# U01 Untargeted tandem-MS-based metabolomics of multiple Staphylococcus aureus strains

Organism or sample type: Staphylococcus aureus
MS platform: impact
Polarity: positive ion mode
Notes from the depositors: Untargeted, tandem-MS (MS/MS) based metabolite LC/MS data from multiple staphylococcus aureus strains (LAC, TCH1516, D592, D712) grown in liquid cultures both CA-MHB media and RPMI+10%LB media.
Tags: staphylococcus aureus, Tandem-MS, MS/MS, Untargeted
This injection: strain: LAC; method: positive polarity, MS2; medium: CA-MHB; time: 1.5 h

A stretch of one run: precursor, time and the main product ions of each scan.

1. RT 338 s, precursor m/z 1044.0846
# mz	I
245.113	1000
246.115	115
355.160	63
373.170	58
455.264	85
583.324	332
584.325	140
827.430	354
828.434	180
1032.613	80

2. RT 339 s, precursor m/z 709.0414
# mz	I
183.112	213
200.139	1000
211.143	165
229.153	417
245.115	342
454.223	163
482.224	164
632.995	366
633.336	385
634.327	154

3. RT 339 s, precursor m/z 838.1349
# mz	I
245.113	1000
340.161	142
342.181	133
453.245	154
455.264	134
583.323	330
584.324	110
653.361	174
821.418	126
827.430	127

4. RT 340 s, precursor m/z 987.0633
# mz	I
245.113	1000
246.114	111
342.180	124
355.160	85
472.289	104
583.323	276
584.326	90
751.436	70
827.430	207
828.429	141

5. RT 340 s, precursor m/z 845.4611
# mz	I
245.112	1000
246.116	111
340.159	162
453.243	181
455.264	142
583.323	337
584.326	139
653.360	166
827.427	119
843.400	856

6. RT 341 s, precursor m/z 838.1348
# mz	I
245.113	1000
246.117	129
340.163	146
342.180	129
453.247	138
455.265	130
583.323	305
638.351	124
653.360	195
821.418	156

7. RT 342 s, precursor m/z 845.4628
# mz	I
229.155	156
245.113	1000
246.117	131
342.181	178
453.248	164
455.265	161
583.324	437
653.361	148
827.431	167
843.404	1000

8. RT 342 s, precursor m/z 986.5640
# mz	I
245.112	1000
246.116	93
342.180	68
355.159	68
455.267	56
583.325	321
584.327	72
751.437	60
827.428	222
828.439	102

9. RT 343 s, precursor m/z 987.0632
# mz	I
148.060	81
245.112	1000
246.118	117
342.180	129
373.171	79
455.265	99
583.324	365
584.330	88
827.427	282
828.431	120

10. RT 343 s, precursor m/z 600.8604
# mz	I
110.071	200
127.086	178
155.082	259
183.148	115
229.154	1000
348.204	148
371.209	93
392.230	95
461.284	200
462.287	80

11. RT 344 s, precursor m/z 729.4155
# mz	I
199.106	285
200.139	805
227.102	580
229.120	271
342.182	349
344.182	1000
455.267	326
583.322	766
584.323	324
638.354	277

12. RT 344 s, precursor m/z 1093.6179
# mz	I
227.103	230
344.181	1000
345.182	179
455.267	72
472.240	96
583.323	214
584.327	106
926.496	521
927.502	225
928.502	79

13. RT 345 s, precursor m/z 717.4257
# mz	I
197.127	298
199.108	354
227.102	635
229.118	227
229.157	224
310.211	402
344.180	1000
409.280	377
455.268	220
583.320	543

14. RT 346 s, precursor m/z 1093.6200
# mz	I
227.102	214
344.181	1000
345.184	178
472.239	82
583.323	232
584.327	96
926.499	441
927.502	262
928.507	74
1032.608	75

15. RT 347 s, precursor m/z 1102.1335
# mz	I
227.102	182
344.181	1000
345.185	198
472.239	88
583.322	219
584.328	87
926.498	416
927.502	252
990.544	161
991.043	157

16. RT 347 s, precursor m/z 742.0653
# mz	I
155.118	140
183.149	188
200.139	1000
228.134	188
344.179	124
583.326	158
666.019	368
666.353	367
666.691	366
667.020	145

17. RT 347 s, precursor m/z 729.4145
# mz	I
199.107	330
200.139	1000
227.102	514
228.134	264
342.180	325
344.181	808
455.266	358
583.323	752
584.325	253
638.350	308

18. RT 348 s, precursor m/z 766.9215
# mz	I
169.133	369
227.103	329
310.139	315
344.181	806
381.213	492
409.208	1000
455.265	281
508.276	783
583.323	703
584.327	298

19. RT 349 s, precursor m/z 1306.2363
# mz	I
227.103	153
344.181	1000
345.183	177
472.241	141
583.323	355
653.362	381
654.365	134
926.500	891
927.503	482
928.504	134

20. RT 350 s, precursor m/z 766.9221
# mz	I
169.133	358
227.102	442
310.140	456
344.182	944
381.213	451
409.206	1000
455.265	320
508.276	822
583.325	704
584.326	288

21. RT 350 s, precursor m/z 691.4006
# mz	I
199.107	443
227.103	672
229.118	403
245.124	389
342.183	530
344.180	1000
455.265	530
472.292	296
583.323	969
584.330	339

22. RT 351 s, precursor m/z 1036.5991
# mz	I
199.108	75
227.102	219
344.181	1000
345.184	183
455.265	70
583.324	248
584.328	94
751.435	71
926.497	299
927.502	162

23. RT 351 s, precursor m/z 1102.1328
# mz	I
227.101	196
344.181	1000
345.184	183
583.323	283
594.326	122
926.499	409
927.501	235
991.050	137
1083.552	238
1084.560	122

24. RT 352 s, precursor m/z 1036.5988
# mz	I
227.101	275
342.179	85
344.181	1000
345.185	182
455.266	80
472.242	79
583.324	278
584.328	122
926.499	316
927.508	131

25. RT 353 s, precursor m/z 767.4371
# mz	I
169.132	133
199.108	150
227.101	171
229.151	204
245.114	1000
342.180	216
344.178	327
409.204	190
455.264	298
583.324	480

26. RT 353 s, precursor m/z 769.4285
# mz	I
227.102	219
229.154	211
245.114	1000
342.181	176
344.182	399
409.206	154
427.266	151
455.266	244
583.324	456
584.327	225

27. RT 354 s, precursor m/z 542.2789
# mz	I
136.075	1000
155.080	526
183.148	539
213.088	872
217.134	556
229.153	501
245.128	435
284.162	555
337.222	521
475.222	427

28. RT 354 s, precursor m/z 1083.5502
# mz	I
245.118	63
337.225	80
344.182	126
365.218	108
583.325	90
609.335	91
719.341	62
1055.554	64
1056.564	78
1083.552	1000

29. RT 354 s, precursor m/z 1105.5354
# mz	I
227.102	77
245.113	83
344.182	508
345.186	71
583.321	178
926.494	142
927.507	81
1084.558	140
1085.555	117
1105.532	1000

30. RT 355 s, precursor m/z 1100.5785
# mz	I
227.103	74
229.158	70
344.180	271
365.223	77
583.325	133
609.340	78
926.496	122
1083.553	1000
1084.558	620
1085.556	176

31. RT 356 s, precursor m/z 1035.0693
# mz	I
229.155	175
230.112	209
245.113	1000
246.117	196
344.183	285
583.326	451
584.327	165
638.345	278
827.437	299
1032.605	286

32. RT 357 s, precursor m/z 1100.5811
# mz	I
337.223	67
344.182	179
365.220	83
583.323	61
609.342	92
719.348	62
926.495	74
1083.554	1000
1084.559	617
1085.561	200

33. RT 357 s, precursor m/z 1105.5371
# mz	I
245.115	21
344.183	103
345.182	23
583.330	51
926.510	32
1084.554	107
1085.558	83
1086.561	29
1103.576	23
1105.534	1000

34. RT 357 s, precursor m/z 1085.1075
# mz	I
227.103	177
337.222	165
344.183	540
365.216	210
583.323	190
609.344	151
638.351	112
926.500	235
1032.610	128
1083.552	1000

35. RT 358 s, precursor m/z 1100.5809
# mz	I
337.227	64
344.182	160
365.216	146
577.293	61
583.321	61
609.337	105
839.429	60
1083.553	1000
1084.557	545
1085.560	216

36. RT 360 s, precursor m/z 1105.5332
# mz	I
211.142	88
215.139	74
229.152	178
245.106	72
344.183	136
583.330	106
926.495	134
1084.560	121
1086.570	99
1105.541	1000

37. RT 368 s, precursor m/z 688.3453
# mz	I
183.147	667
184.153	131
211.144	835
268.070	280
326.210	284
335.151	1000
336.152	243
363.147	799
364.151	131
460.200	176

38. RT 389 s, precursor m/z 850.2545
# mz	I
223.063	266
299.062	270
341.020	165
355.068	1000
356.069	346
357.068	157
359.028	276
371.101	361
429.091	162
445.118	148

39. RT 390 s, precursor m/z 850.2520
# mz	I
223.063	265
285.013	140
299.059	223
355.069	1000
356.070	364
357.065	177
359.030	257
371.100	309
429.090	314
430.095	145

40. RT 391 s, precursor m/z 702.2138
# mz	I
223.063	387
285.010	316
299.061	412
341.018	182
355.069	1000
356.070	305
357.068	202
359.029	305
371.101	218
429.087	267

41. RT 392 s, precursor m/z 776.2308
# mz	I
223.062	295
281.054	168
285.009	193
299.062	288
355.069	1000
356.072	319
357.068	199
359.028	331
371.101	325
429.088	271

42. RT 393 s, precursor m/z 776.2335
# mz	I
223.063	385
281.050	217
285.009	240
299.061	406
341.014	219
355.070	1000
356.069	362
359.028	396
371.102	389
429.087	253

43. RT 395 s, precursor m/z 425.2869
# mz	I
149.020	114
150.136	53
155.060	64
169.097	54
169.172	65
189.167	57
235.183	85
284.082	52
425.287	1000

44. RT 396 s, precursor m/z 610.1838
# mz	I
221.080	184
239.098	423
240.103	130
281.050	167
285.011	345
299.065	385
355.069	1000
356.069	401
357.067	157
401.983	169

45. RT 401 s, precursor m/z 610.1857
# mz	I
149.045	148
239.094	323
241.091	150
281.054	192
285.007	337
299.064	218
310.313	143
355.070	1000
356.070	160
357.068	180

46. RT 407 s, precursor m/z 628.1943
# mz	I
223.063	436
225.043	249
266.998	197
281.050	185
285.010	368
299.061	394
355.070	1000
356.071	340
357.068	179
359.027	182

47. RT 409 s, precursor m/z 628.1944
# mz	I
223.063	597
225.042	341
266.999	198
281.052	203
285.010	344
299.061	480
355.070	1000
356.072	340
357.067	177
359.029	200

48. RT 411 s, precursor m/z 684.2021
# mz	I
167.056	313
221.085	279
225.040	371
239.093	496
341.019	875
355.069	927
359.031	1000
360.026	480
429.088	948
430.088	366

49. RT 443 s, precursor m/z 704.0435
# mz	I
145.044	82
233.126	78
259.135	74
330.993	78
344.879	90
469.199	100
602.013	81
643.946	78
644.012	1000
645.000	112

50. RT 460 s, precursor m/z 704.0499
# mz	I
242.147	39
601.964	44
602.016	54
622.029	66
644.011	1000
645.021	154
646.867	40
662.939	41
686.008	43
686.117	44

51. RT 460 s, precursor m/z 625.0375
# mz	I
393.970	31
413.977	26
455.986	23
475.994	24
477.989	46
540.005	118
541.010	26
558.015	44
622.029	1000
623.032	350

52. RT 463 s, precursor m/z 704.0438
# mz	I
100.015	63
176.066	82
374.027	63
448.804	70
568.771	67
602.006	123
622.017	173
644.008	1000
645.023	184
649.328	67

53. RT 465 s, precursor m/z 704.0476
# mz	I
337.040	45
464.055	43
525.758	40
574.194	48
599.293	39
602.022	69
643.934	58
644.009	1000
645.014	112

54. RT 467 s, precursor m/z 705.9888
# mz	I
329.863	48
434.760	46
592.831	39
602.026	101
622.029	120
644.008	1000
645.026	148
705.984	123

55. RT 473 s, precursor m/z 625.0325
# mz	I
331.952	21
393.971	31
455.990	21
475.993	33
477.991	39
540.006	109
541.011	24
558.016	38
622.029	1000
623.031	300

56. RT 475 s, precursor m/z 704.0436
# mz	I
251.958	39
323.893	37
366.009	36
370.119	41
453.031	46
475.014	37
602.021	73
622.027	57
644.011	1000
645.016	150

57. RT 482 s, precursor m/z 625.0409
# mz	I
393.969	29
415.973	25
455.989	26
475.993	27
477.990	49
540.007	126
541.008	31
558.016	41
622.028	1000
623.031	327

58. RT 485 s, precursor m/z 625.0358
# mz	I
393.968	25
413.976	20
455.985	23
475.993	22
477.991	47
540.005	121
541.008	28
558.018	35
622.029	1000
623.032	306

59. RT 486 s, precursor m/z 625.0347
# mz	I
393.970	31
415.973	19
455.986	31
475.995	27
477.989	43
540.007	115
541.008	35
558.017	36
622.029	1000
623.031	312

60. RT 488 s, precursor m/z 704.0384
# mz	I
80.947	52
102.968	43
233.092	45
337.917	33
441.978	38
448.094	34
602.016	104
622.029	45
644.013	1000
645.025	153

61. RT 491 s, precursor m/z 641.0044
# mz	I
225.091	296
366.959	230
415.948	224
518.009	239
550.902	250
602.023	1000
603.021	247

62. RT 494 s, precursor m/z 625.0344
# mz	I
393.969	36
415.973	22
455.986	25
475.991	35
477.989	52
540.007	137
541.007	33
558.014	42
622.029	1000
623.033	301

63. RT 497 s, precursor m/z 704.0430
# mz	I
388.920	48
468.763	47
476.208	47
582.075	71
602.045	56
622.035	68
644.015	1000
645.016	161
679.921	44
685.993	53

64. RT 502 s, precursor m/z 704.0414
# mz	I
218.078	56
285.125	44
315.127	46
390.907	53
432.761	51
602.025	103
619.961	45
643.932	48
644.010	1000
645.013	144

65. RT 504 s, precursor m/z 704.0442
# mz	I
84.080	49
350.996	47
393.191	54
511.047	49
525.825	47
574.314	49
602.020	196
643.945	53
644.011	1000
645.003	181

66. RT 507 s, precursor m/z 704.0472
# mz	I
140.067	42
318.032	38
356.810	37
449.967	50
555.914	38
595.092	46
602.033	108
644.010	1000
645.015	187
685.967	39

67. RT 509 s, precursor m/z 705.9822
# mz	I
84.078	55
110.071	45
165.011	48
254.889	48
602.030	138
643.962	83
644.012	1000
645.012	158
688.028	52
705.977	339

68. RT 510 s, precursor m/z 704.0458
# mz	I
210.090	57
404.881	52
414.895	46
472.961	61
539.209	47
560.758	72
596.688	47
602.025	215
644.008	1000
645.012	163

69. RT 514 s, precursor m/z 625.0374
# mz	I
393.971	35
413.978	22
455.986	35
475.996	36
477.990	52
540.006	148
541.008	31
558.016	38
622.029	1000
623.031	321

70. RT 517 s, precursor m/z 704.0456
# mz	I
144.971	42
251.088	32
352.780	35
541.087	35
602.026	109
644.009	1000
645.015	206
646.021	60

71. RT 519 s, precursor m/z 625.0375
# mz	I
331.954	21
393.972	28
455.984	26
475.995	30
477.990	59
540.006	143
541.009	32
558.017	52
622.029	1000
623.032	341

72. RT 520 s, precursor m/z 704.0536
# mz	I
84.080	68
138.063	62
176.069	49
272.985	47
602.032	102
603.979	46
644.010	1000
645.016	86
665.975	48
685.963	59

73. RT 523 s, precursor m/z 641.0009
# mz	I
163.054	249
178.964	436
313.204	279
329.911	297
351.974	258
479.995	343
518.011	267
539.999	264
562.033	260
602.017	1000

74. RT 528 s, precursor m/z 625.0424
# mz	I
393.971	32
413.976	22
455.988	22
475.992	25
477.991	50
540.007	123
541.010	32
558.018	40
622.029	1000
623.032	315

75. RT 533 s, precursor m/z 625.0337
# mz	I
393.969	27
413.976	19
455.988	21
475.993	36
477.989	48
540.005	125
541.007	34
558.016	38
622.028	1000
623.032	304

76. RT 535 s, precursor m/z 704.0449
# mz	I
84.079	50
175.034	41
238.943	43
374.830	48
455.978	46
602.021	116
643.953	129
644.010	1000
645.008	176
646.018	51

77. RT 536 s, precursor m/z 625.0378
# mz	I
331.953	24
393.971	26
455.988	27
475.994	26
477.988	46
540.006	120
541.009	30
558.019	37
622.028	1000
623.032	317

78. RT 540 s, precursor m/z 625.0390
# mz	I
393.972	27
415.972	21
455.991	25
475.994	21
477.988	45
540.007	116
541.009	27
558.015	43
622.029	1000
623.032	318

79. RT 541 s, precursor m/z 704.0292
# mz	I
84.091	49
327.908	43
421.974	45
503.239	41
514.809	45
582.022	46
602.018	116
644.003	1000
645.007	137
685.961	41
